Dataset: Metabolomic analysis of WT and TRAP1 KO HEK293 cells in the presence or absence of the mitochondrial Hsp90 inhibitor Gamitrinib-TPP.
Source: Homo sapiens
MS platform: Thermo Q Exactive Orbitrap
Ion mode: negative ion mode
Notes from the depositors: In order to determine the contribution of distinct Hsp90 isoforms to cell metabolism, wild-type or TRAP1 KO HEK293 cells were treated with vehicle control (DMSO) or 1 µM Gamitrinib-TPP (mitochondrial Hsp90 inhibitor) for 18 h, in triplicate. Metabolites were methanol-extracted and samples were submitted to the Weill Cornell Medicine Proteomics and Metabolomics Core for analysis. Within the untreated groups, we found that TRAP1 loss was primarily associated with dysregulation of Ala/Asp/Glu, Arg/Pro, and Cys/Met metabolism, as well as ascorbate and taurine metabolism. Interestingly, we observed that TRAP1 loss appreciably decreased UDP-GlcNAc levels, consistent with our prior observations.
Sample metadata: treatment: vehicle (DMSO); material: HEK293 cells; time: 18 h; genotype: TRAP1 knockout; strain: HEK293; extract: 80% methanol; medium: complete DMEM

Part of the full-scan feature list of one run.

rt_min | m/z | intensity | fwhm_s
14.38 | 210.932 | 9.2e4 | 37
14.38 | 385.065 | 5.9e4 | 10
14.38 | 479.038 | 5.5e4 | 16
14.38 | 520.994 | 4.1e4 | 16
14.38 | 246.981 | 3.9e4 | 45
14.38 | 334.928 | 3.8e4 | 31
14.38 | 244.002 | 3.7e4 | 369
14.38 | 276.932 | 3.4e4 | 22
14.38 | 173.046 | 3.4e4 | 150
14.38 | 557.018 | 3.3e4 | 13
14.38 | 465.982 | 3.2e4 | 16
14.38 | 525.100 | 3.2e4 | 16
14.38 | 372.883 | 3.2e4 | 16
14.38 | 381.061 | 3.0e4 | 14
14.38 | 489.029 | 2.7e4 | 13
14.38 | 263.013 | 2.3e4 | 20
14.38 | 134.018 | 2.3e4 | 13
14.40 | 325.065 | 2.2e5 | 14
14.40 | 400.067 | 1.1e5 | 16
14.40 | 75.773 | 4.9e4 | 16
14.40 | 502.984 | 4.8e4 | 14
14.40 | 467.007 | 4.4e4 | 12
14.40 | 521.019 | 4.3e4 | 14
14.40 | 516.813 | 3.5e4 | 50
14.40 | 429.051 | 3.4e4 | 10
14.40 | 347.048 | 3.3e4 | 12
14.40 | 161.036 | 2.7e4 | 32
14.40 | 136.949 | 2.4e4 | 14
14.42 | 244.982 | 4.8e4 | 84
14.42 | 276.092 | 4.3e4 | 17
14.42 | 303.107 | 3.8e4 | 9
14.42 | 408.892 | 3.3e4 | 37
14.42 | 555.028 | 3.2e4 | 14
14.42 | 132.954 | 3.0e4 | 26
14.42 | 335.903 | 2.5e4 | 25
14.44 | 543.002 | 3.9e4 | 10
14.44 | 141.011 | 3.9e4 | 112
14.44 | 165.041 | 3.6e4 | 43
14.44 | 170.977 | 3.4e4 | 17
14.44 | 91.029 | 2.9e4 | 42
14.44 | 338.898 | 2.7e4 | 18
14.47 | 208.935 | 2.4e5 | 34
14.47 | 260.976 | 2.3e5 | 58
14.47 | 232.925 | 1.3e5 | 51
14.47 | 282.958 | 1.1e5 | 22
14.47 | 294.906 | 5.8e4 | 60
14.47 | 320.914 | 5.0e4 | 52
14.47 | 305.023 | 4.7e4 | 25
14.47 | 358.870 | 4.6e4 | 66
14.47 | 276.950 | 3.7e4 | 52
14.47 | 182.046 | 3.0e4 | 43
14.47 | 164.957 | 2.9e4 | 20
14.47 | 220.887 | 2.9e4 | 7
14.47 | 149.061 | 2.7e4 | 39
14.47 | 119.039 | 2.6e4 | 8
14.47 | 233.925 | 2.4e4 | 7
14.49 | 364.961 | 5.4e4 | 50
14.49 | 380.935 | 5.2e4 | 30
14.49 | 233.979 | 3.4e4 | 45
14.49 | 243.062 | 2.9e4 | 9
14.49 | 353.005 | 2.6e4 | 8
14.49 | 164.036 | 2.6e4 | 26
14.49 | 297.153 | 2.4e4 | 16
14.51 | 480.829 | 2.6e4 | 22
14.53 | 289.068 | 1.3e5 | 11
14.53 | 340.931 | 4.6e4 | 8
14.53 | 271.057 | 3.3e4 | 12
14.53 | 174.962 | 2.9e4 | 41
14.53 | 283.055 | 2.5e4 | 12
14.55 | 205.035 | 2.4e5 | 20
14.55 | 471.066 | 2.1e5 | 9
14.55 | 229.047 | 2.0e5 | 12
14.55 | 262.954 | 1.5e5 | 12
14.55 | 418.918 | 2.5e4 | 8
14.58 | 359.040 | 3.2e4 | 7
14.58 | 131.091 | 3.2e4 | 239
14.58 | 154.997 | 2.8e4 | 13
14.58 | 610.119 | 2.8e4 | 12
14.60 | 96.956 | 5.9e4 | 21
14.62 | 324.919 | 8.4e4 | 18
14.62 | 358.860 | 6.7e4 | 18
14.62 | 366.927 | 5.9e4 | 26
14.62 | 387.036 | 4.4e4 | 9
14.62 | 320.904 | 4.3e4 | 26
14.62 | 139.999 | 2.4e4 | 12
14.64 | 288.950 | 2.6e5 | 18
14.64 | 322.930 | 2.2e5 | 24
14.64 | 200.945 | 1.8e5 | 21
14.64 | 336.878 | 9.4e4 | 20
14.64 | 228.921 | 6.8e4 | 14
14.64 | 156.936 | 6.5e4 | 26
14.64 | 287.954 | 5.9e4 | 18
14.64 | 148.965 | 5.5e4 | 20
14.64 | 345.025 | 5.3e4 | 11
14.64 | 408.869 | 3.6e4 | 20
14.64 | 96.956 | 3.5e4 | 20
14.64 | 294.896 | 2.4e4 | 17
14.66 | 282.953 | 8.2e4 | 14
14.66 | 186.965 | 7.1e4 | 18
14.66 | 194.917 | 4.8e4 | 8
14.66 | 232.893 | 3.1e4 | 17
14.66 | 254.875 | 2.9e4 | 14
14.66 | 289.949 | 2.6e4 | 12
14.66 | 287.986 | 2.3e4 | 5
14.69 | 334.958 | 1.1e5 | 13
14.69 | 97.960 | 9.2e4 | 20
14.69 | 324.909 | 8.7e4 | 13
14.69 | 336.869 | 8.0e4 | 14
14.69 | 158.010 | 6.6e4 | 18
14.69 | 260.873 | 5.6e4 | 14
14.69 | 210.973 | 5.3e4 | 21
14.69 | 260.883 | 4.5e4 | 21
14.69 | 316.878 | 3.8e4 | 34
14.69 | 246.949 | 3.5e4 | 18
14.69 | 256.901 | 3.1e4 | 13
14.69 | 273.914 | 2.4e4 | 13
14.71 | 238.901 | 1.9e5 | 22
14.71 | 314.896 | 1.1e5 | 20
14.71 | 238.892 | 7.6e4 | 14
14.71 | 342.920 | 3.8e4 | 11
14.71 | 394.925 | 3.6e4 | 8
14.71 | 152.047 | 3.2e4 | 72
14.71 | 374.899 | 3.2e4 | 14
14.71 | 352.852 | 2.7e4 | 16
14.71 | 174.930 | 2.7e4 | 16
14.71 | 296.922 | 2.5e4 | 9
14.71 | 140.047 | 2.5e4 | 21
14.71 | 79.957 | 2.4e4 | 13
14.71 | 198.908 | 2.3e4 | 12
14.73 | 178.963 | 2.1e5 | 18
14.73 | 442.018 | 1.9e5 | 20
14.73 | 195.927 | 1.7e5 | 12
14.73 | 218.945 | 1.7e5 | 17
14.73 | 176.917 | 7.7e4 | 12
14.73 | 218.905 | 6.5e4 | 14
14.73 | 232.884 | 6.1e4 | 14
14.73 | 336.859 | 5.5e4 | 9
14.73 | 245.951 | 4.9e4 | 21
14.73 | 154.919 | 3.5e4 | 14
14.73 | 384.886 | 3.1e4 | 16
14.73 | 196.886 | 2.7e4 | 11
14.73 | 188.957 | 2.4e4 | 9
14.73 | 185.155 | 2.4e4 | 11
14.75 | 176.934 | 1.7e5 | 14
14.75 | 118.942 | 7.7e4 | 18
14.75 | 254.895 | 5.2e4 | 11
14.75 | 236.893 | 3.9e4 | 13
14.75 | 145.087 | 3.0e4 | 84
14.75 | 218.914 | 2.7e4 | 13
14.75 | 410.859 | 2.5e4 | 16
14.77 | 175.937 | 2.3e5 | 20
14.77 | 253.915 | 1.3e5 | 21
14.77 | 535.085 | 8.2e4 | 16
14.77 | 96.964 | 8.0e4 | 13
14.77 | 91.030 | 4.1e4 | 45
14.77 | 96.935 | 3.4e4 | 17
14.77 | 289.961 | 2.9e4 | 14
14.77 | 274.911 | 2.7e4 | 12
14.80 | 251.962 | 2.8e5 | 17
14.80 | 386.096 | 2.0e5 | 16
14.80 | 332.881 | 1.1e5 | 18
14.80 | 564.955 | 9.2e4 | 18
14.80 | 350.891 | 8.9e4 | 18
14.80 | 604.073 | 8.3e4 | 13
14.80 | 773.212 | 6.9e4 | 17
14.80 | 217.948 | 4.4e4 | 16
14.80 | 96.965 | 3.4e4 | 20
14.80 | 282.971 | 3.2e4 | 16
14.80 | 580.935 | 3.0e4 | 14
14.80 | 255.904 | 2.6e4 | 12
14.82 | 314.871 | 5.2e4 | 21
14.82 | 298.922 | 2.9e4 | 17
14.82 | 140.994 | 2.8e4 | 11
14.82 | 326.074 | 2.5e4 | 5
14.82 | 372.985 | 2.5e4 | 9
14.84 | 330.892 | 2.4e5 | 24
14.84 | 272.922 | 2.3e5 | 28
14.84 | 271.925 | 2.3e5 | 25
14.84 | 140.967 | 4.1e4 | 24
14.84 | 352.959 | 3.7e4 | 7
14.84 | 344.030 | 3.4e4 | 8
14.84 | 160.062 | 2.7e4 | 17
14.86 | 281.973 | 2.1e5 | 18
14.86 | 240.977 | 1.5e5 | 20
14.86 | 602.923 | 1.1e5 | 17
14.86 | 426.880 | 1.1e5 | 25
14.86 | 542.928 | 3.6e4 | 16
14.88 | 504.944 | 2.6e5 | 20
14.88 | 624.908 | 6.8e4 | 13
14.88 | 300.950 | 4.9e4 | 22
14.88 | 154.997 | 2.8e4 | 18
14.91 | 200.987 | 2.4e5 | 18
14.91 | 275.018 | 1.6e5 | 24
14.91 | 646.890 | 4.4e4 | 16
14.91 | 586.937 | 3.0e4 | 12
14.93 | 137.941 | 1.9e5 | 14
14.93 | 526.926 | 1.0e5 | 20
14.93 | 354.062 | 4.8e4 | 16
14.93 | 260.910 | 4.4e4 | 92
14.93 | 336.016 | 3.4e4 | 16
14.93 | 139.938 | 3.2e4 | 13
14.93 | 280.910 | 3.2e4 | 34
14.93 | 520.918 | 3.1e4 | 14
14.93 | 358.887 | 2.4e4 | 21
14.93 | 256.910 | 2.3e4 | 14
14.95 | 314.880 | 2.9e5 | 14
14.95 | 254.991 | 2.6e5 | 12
14.95 | 246.062 | 9.5e4 | 13
14.95 | 374.847 | 6.4e4 | 12
14.95 | 315.880 | 3.1e4 | 11
14.95 | 136.965 | 2.8e4 | 29
14.95 | 170.082 | 2.4e4 | 21
14.95 | 262.963 | 2.4e4 | 16
14.97 | 175.947 | 2.1e5 | 84
14.97 | 235.913 | 1.0e5 | 13
14.97 | 269.942 | 8.3e4 | 16
14.97 | 176.951 | 6.7e4 | 82
14.97 | 98.967 | 5.9e4 | 88
14.97 | 437.142 | 5.8e4 | 12
14.97 | 255.913 | 3.2e4 | 24
14.99 | 176.936 | 3.0e5 | 43
14.99 | 408.880 | 1.3e5 | 13
14.99 | 236.903 | 8.0e4 | 14
14.99 | 332.899 | 6.0e4 | 16
14.99 | 162.956 | 3.8e4 | 12
14.99 | 392.857 | 2.7e4 | 11
15.02 | 314.889 | 6.2e4 | 12
15.02 | 278.921 | 6.0e4 | 62
15.02 | 356.898 | 5.6e4 | 22
15.02 | 325.072 | 3.7e4 | 9
15.02 | 350.909 | 3.2e4 | 13
15.02 | 427.890 | 2.7e4 | 8
15.02 | 221.060 | 2.7e4 | 84
15.02 | 134.025 | 2.6e4 | 24
15.02 | 96.973 | 2.5e4 | 22
15.04 | 176.944 | 1.4e5 | 82
15.04 | 338.887 | 4.0e4 | 34
15.04 | 286.912 | 2.8e4 | 7
15.06 | 290.968 | 1.1e5 | 16
15.06 | 134.944 | 2.9e4 | 18
15.06 | 220.887 | 2.7e4 | 118
15.08 | 281.480 | 1.5e5 | 17
15.08 | 191.004 | 5.0e4 | 26
15.08 | 601.941 | 3.9e4 | 14
15.08 | 563.970 | 2.5e4 | 12
15.08 | 623.923 | 2.3e4 | 14
15.10 | 503.960 | 1.1e5 | 18
15.10 | 525.942 | 4.0e4 | 22
15.10 | 191.000 | 3.3e4 | 24
15.10 | 156.042 | 2.6e4 | 29
15.10 | 76.970 | 2.6e4 | 59
15.10 | 120.032 | 2.4e4 | 43
15.10 | 108.046 | 2.4e4 | 10
15.12 | 371.975 | 2.0e5 | 24
15.12 | 293.998 | 1.8e5 | 30
15.12 | 402.011 | 1.7e5 | 20
15.12 | 450.949 | 1.6e5 | 25
15.12 | 191.036 | 4.4e4 | 33
15.12 | 251.470 | 3.9e4 | 7
15.12 | 240.485 | 3.8e4 | 24
15.12 | 185.155 | 2.5e4 | 37
15.15 | 191.032 | 1.1e5 | 22
15.15 | 112.012 | 6.8e4 | 22
15.15 | 528.926 | 2.7e4 | 21
15.17 | 332.961 | 4.1e4 | 18
15.17 | 407.902 | 3.1e4 | 22
15.17 | 380.869 | 2.5e4 | 26
15.19 | 85.030 | 1.5e5 | 31
15.19 | 310.979 | 6.3e4 | 17
15.19 | 502.929 | 5.5e4 | 46
15.19 | 449.952 | 4.7e4 | 24
15.19 | 358.870 | 3.7e4 | 75
15.19 | 295.996 | 3.5e4 | 41
15.19 | 451.949 | 3.5e4 | 29
15.19 | 155.009 | 3.3e4 | 37
15.19 | 130.023 | 3.0e4 | 20
15.19 | 129.970 | 3.0e4 | 45
15.19 | 144.981 | 2.9e4 | 58
15.19 | 273.023 | 2.8e4 | 12
15.19 | 483.982 | 2.6e4 | 10
15.19 | 102.031 | 2.5e4 | 66
15.21 | 213.002 | 7.2e4 | 20
15.21 | 374.967 | 4.0e4 | 26
15.23 | 191.013 | 3.0e5 | 24
15.23 | 190.951 | 8.8e4 | 24
15.23 | 273.011 | 4.3e4 | 24
15.23 | 296.990 | 2.8e4 | 14
15.23 | 260.892 | 2.5e4 | 26
15.23 | 118.030 | 2.3e4 | 30
15.26 | 191.029 | 2.8e5 | 25
15.26 | 409.110 | 2.1e5 | 18
15.26 | 191.027 | 1.9e5 | 30
15.26 | 147.020 | 8.0e4 | 349
15.26 | 480.930 | 5.4e4 | 29
15.26 | 295.004 | 3.1e4 | 17
15.28 | 131.083 | 2.7e5 | 29
15.28 | 91.030 | 3.4e4 | 198
15.30 | 260.976 | 2.6e5 | 247
15.30 | 99.009 | 1.0e5 | 228
15.30 | 458.948 | 6.1e4 | 25
15.30 | 238.911 | 4.7e4 | 93
15.30 | 141.023 | 3.3e4 | 21
15.30 | 191.040 | 2.9e4 | 17
15.32 | 360.971 | 1.8e5 | 30
15.32 | 262.057 | 6.3e4 | 13
15.32 | 189.041 | 5.1e4 | 21
15.32 | 151.051 | 4.2e4 | 376
15.32 | 398.956 | 3.3e4 | 33
15.32 | 154.026 | 3.2e4 | 284
15.34 | 396.854 | 4.5e4 | 82
15.34 | 141.011 | 3.7e4 | 35
15.36 | 304.061 | 6.1e4 | 14
15.36 | 156.925 | 2.3e4 | 10
15.39 | 298.932 | 1.7e5 | 125
15.39 | 442.974 | 3.1e4 | 29
15.39 | 205.072 | 2.4e4 | 51
15.41 | 305.048 | 7.3e4 | 28
15.41 | 191.088 | 4.6e4 | 13
15.41 | 200.955 | 4.1e4 | 245
15.41 | 358.055 | 3.4e4 | 20
15.41 | 342.896 | 2.9e4 | 63
15.41 | 480.829 | 2.8e4 | 83
15.41 | 161.036 | 2.7e4 | 21
15.41 | 328.984 | 2.4e4 | 9
15.43 | 372.884 | 2.5e4 | 22
15.43 | 157.014 | 2.5e4 | 14
15.43 | 160.062 | 2.4e4 | 70
15.43 | 188.057 | 2.3e4 | 12
15.45 | 175.025 | 7.1e4 | 17
15.45 | 256.950 | 6.5e4 | 231
15.45 | 276.950 | 4.1e4 | 129
15.45 | 179.976 | 3.0e4 | 28
15.47 | 164.957 | 2.5e4 | 70
15.47 | 156.013 | 2.3e4 | 40
15.50 | 316.888 | 3.9e4 | 79
15.50 | 122.033 | 2.5e4 | 31
15.52 | 270.935 | 1.4e5 | 63
15.52 | 313.891 | 9.9e4 | 59
15.52 | 254.929 | 5.0e4 | 57
15.52 | 409.879 | 4.0e4 | 53
15.52 | 334.928 | 3.9e4 | 136
15.52 | 131.046 | 2.5e4 | 22
15.54 | 427.889 | 2.7e4 | 55
15.56 | 286.068 | 1.1e5 | 14
15.56 | 369.000 | 5.8e4 | 28
15.56 | 402.056 | 5.5e4 | 14
15.56 | 136.008 | 2.8e4 | 113
15.56 | 95.980 | 2.5e4 | 67
15.58 | 307.081 | 4.2e4 | 136
15.58 | 155.009 | 3.3e4 | 54
15.58 | 119.039 | 3.1e4 | 9
15.58 | 380.881 | 2.4e4 | 34
15.61 | 426.890 | 1.3e5 | 54
15.61 | 154.062 | 4.6e4 | 163
15.63 | 154.966 | 1.9e5 | 18
15.63 | 135.045 | 1.1e5 | 222
15.63 | 314.889 | 6.4e4 | 58
15.63 | 350.909 | 3.8e4 | 61
15.63 | 486.856 | 3.8e4 | 38
15.63 | 410.878 | 2.9e4 | 43
15.63 | 200.912 | 2.4e4 | 17
15.65 | 348.912 | 3.1e5 | 61
15.65 | 390.869 | 1.2e5 | 59
15.65 | 184.938 | 7.6e4 | 54
15.65 | 372.858 | 5.5e4 | 42
15.65 | 320.914 | 4.4e4 | 99
15.65 | 248.973 | 2.6e4 | 26
15.67 | 253.924 | 2.2e5 | 62
15.67 | 282.958 | 1.7e5 | 245
15.67 | 191.056 | 5.0e4 | 36
15.67 | 141.011 | 3.9e4 | 63
15.67 | 174.939 | 3.4e4 | 66
15.67 | 230.530 | 2.9e4 | 8
15.67 | 96.966 | 2.4e4 | 22
15.69 | 380.935 | 5.7e4 | 83
15.69 | 232.953 | 3.4e4 | 54
15.69 | 167.046 | 2.8e4 | 230
15.69 | 328.985 | 2.3e4 | 14
15.72 | 137.941 | 2.0e5 | 61
15.74 | 154.975 | 1.0e5 | 53
15.74 | 216.981 | 1.0e5 | 21
15.74 | 236.911 | 7.5e4 | 59
15.76 | 342.979 | 2.8e4 | 68
15.78 | 138.980 | 3.4e4 | 59
15.80 | 349.912 | 5.3e4 | 57
15.80 | 391.869 | 3.2e4 | 51
15.80 | 603.977 | 2.8e4 | 13
15.80 | 165.041 | 2.5e4 | 13
15.83 | 139.938 | 3.1e4 | 57
15.85 | 78.959 | 2.7e5 | 32
15.85 | 110.940 | 3.5e4 | 89
15.85 | 202.943 | 3.3e4 | 59
15.87 | 95.976 | 1.5e5 | 125
15.87 | 254.921 | 1.4e5 | 63
15.87 | 442.018 | 1.3e5 | 24
15.87 | 543.966 | 9.2e4 | 21
15.87 | 294.881 | 6.3e4 | 58
15.87 | 565.951 | 4.5e4 | 25
15.87 | 504.867 | 3.9e4 | 43
15.87 | 408.901 | 2.7e4 | 18
